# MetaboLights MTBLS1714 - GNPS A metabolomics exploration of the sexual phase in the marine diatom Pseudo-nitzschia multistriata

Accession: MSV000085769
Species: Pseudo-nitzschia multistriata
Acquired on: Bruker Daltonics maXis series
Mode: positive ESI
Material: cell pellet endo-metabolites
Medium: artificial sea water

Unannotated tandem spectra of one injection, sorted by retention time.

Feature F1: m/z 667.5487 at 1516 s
665.533  43
667.548  999

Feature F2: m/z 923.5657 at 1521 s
508.186  100
522.202  179
523.208  76
537.227  493
538.231  174
613.243  188
614.244  89
625.221  78
627.217  52
643.231  67
645.269  630
646.271  176
647.276  64
923.566  999

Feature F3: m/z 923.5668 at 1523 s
508.186  93
522.202  161
523.206  93
537.225  400
538.228  150
613.240  166
614.244  64
625.220  57
627.221  39
645.267  437
646.270  178
647.274  51
923.564  999

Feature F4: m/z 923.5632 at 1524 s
507.180  37
508.188  102
522.202  180
523.207  91
537.226  504
538.229  165
613.242  164
614.246  76
645.269  623
646.271  212
647.274  39
923.565  999

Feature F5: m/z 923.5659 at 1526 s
507.181  30
508.187  84
509.190  46
522.204  137
523.208  76
537.226  366
538.230  144
613.244  149
614.245  63
645.269  534
646.272  217
647.274  39
921.595  28
923.566  999

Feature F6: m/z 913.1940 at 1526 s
447.218  166
465.229  920
479.246  230
488.221  178
491.208  441
503.244  999
521.254  204
537.250  160
565.245  171
579.260  211
639.283  933
857.557  172
885.552  239
913.195  897

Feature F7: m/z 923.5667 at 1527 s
508.187  128
509.191  48
522.202  189
523.207  102
537.226  421
538.230  190
539.234  44
613.242  176
614.247  49
645.269  543
646.272  188
647.273  48
923.566  999

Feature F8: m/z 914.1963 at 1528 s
420.232  241
447.219  199
465.229  953
479.245  310
488.220  203
491.208  506
503.244  999
521.254  207
537.250  171
579.260  251
639.282  928
640.284  160
885.554  309
914.195  374

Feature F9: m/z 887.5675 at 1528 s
431.185  90
433.238  80
445.202  101
446.210  82
447.218  86
459.218  185
460.225  268
461.233  179
463.212  57
473.233  78
477.228  52
505.223  100
533.255  127
887.569  999

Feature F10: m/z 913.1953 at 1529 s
420.231  136
447.219  143
465.229  745
479.245  232
488.220  124
491.209  397
503.244  839
521.255  185
537.250  111
579.259  185
639.282  730
857.556  181
885.552  358
913.194  999

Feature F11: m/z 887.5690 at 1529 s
431.188  63
432.192  44
433.238  104
434.243  67
445.202  96
446.209  67
447.218  79
459.219  182
460.225  207
461.232  184
473.232  45
505.224  88
533.255  108
887.568  999

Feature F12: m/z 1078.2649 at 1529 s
1077.263  922
1078.264  999
